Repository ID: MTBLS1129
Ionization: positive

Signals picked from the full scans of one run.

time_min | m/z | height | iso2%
2.48 | 698.315 | 2.2e3 | -
2.48 | 471.201 | 1.2e4 | -
2.48 | 301.119 | 9.7e3 | -
2.48 | 473.896 | 5.7e3 | -
2.48 | 353.656 | 4.0e3 | -
2.48 | 353.904 | 3.2e3 | -
2.48 | 417.245 | 3.1e3 | -
2.48 | 596.316 | 3.0e3 | -
2.48 | 617.324 | 2.7e3 | -
2.48 | 462.246 | 2.5e3 | -
2.48 | 465.872 | 2.2e3 | -
2.49 | 145.001 | 3.2e3 | -
2.49 | 630.810 | 3.1e3 | -
2.49 | 630.558 | 2.8e3 | -
2.49 | 570.539 | 2.6e3 | -
2.49 | 371.219 | 2.5e3 | -
2.49 | 465.879 | 2.3e3 | -
2.49 | 730.348 | 2.2e3 | -
2.49 | 715.834 | 8.6e3 | -
2.49 | 490.211 | 6.6e3 | -
2.49 | 424.894 | 5.1e3 | -
2.49 | 494.622 | 4.6e3 | -
2.49 | 752.330 | 2.6e3 | -
2.49 | 367.913 | 2.5e3 | -
2.49 | 570.290 | 2.3e3 | -
2.49 | 636.837 | 2.2e3 | -
2.50 | 779.854 | 1.3e4 | -
2.50 | 174.021 | 1.2e4 | -
2.50 | 771.870 | 7.5e3 | -
2.50 | 384.774 | 6.2e3 | -
2.50 | 507.593 | 5.0e3 | -
2.50 | 532.889 | 5.0e3 | -
2.50 | 514.915 | 4.8e3 | -
2.50 | 505.601 | 3.9e3 | -
2.50 | 213.983 | 2.9e3 | -
2.50 | 790.839 | 2.6e3 | -
2.50 | 400.171 | 2.4e3 | -
2.50 | 509.218 | 2.1e3 | -
2.50 | 481.592 | 3.3e3 | -
2.50 | 798.828 | 3.0e3 | -
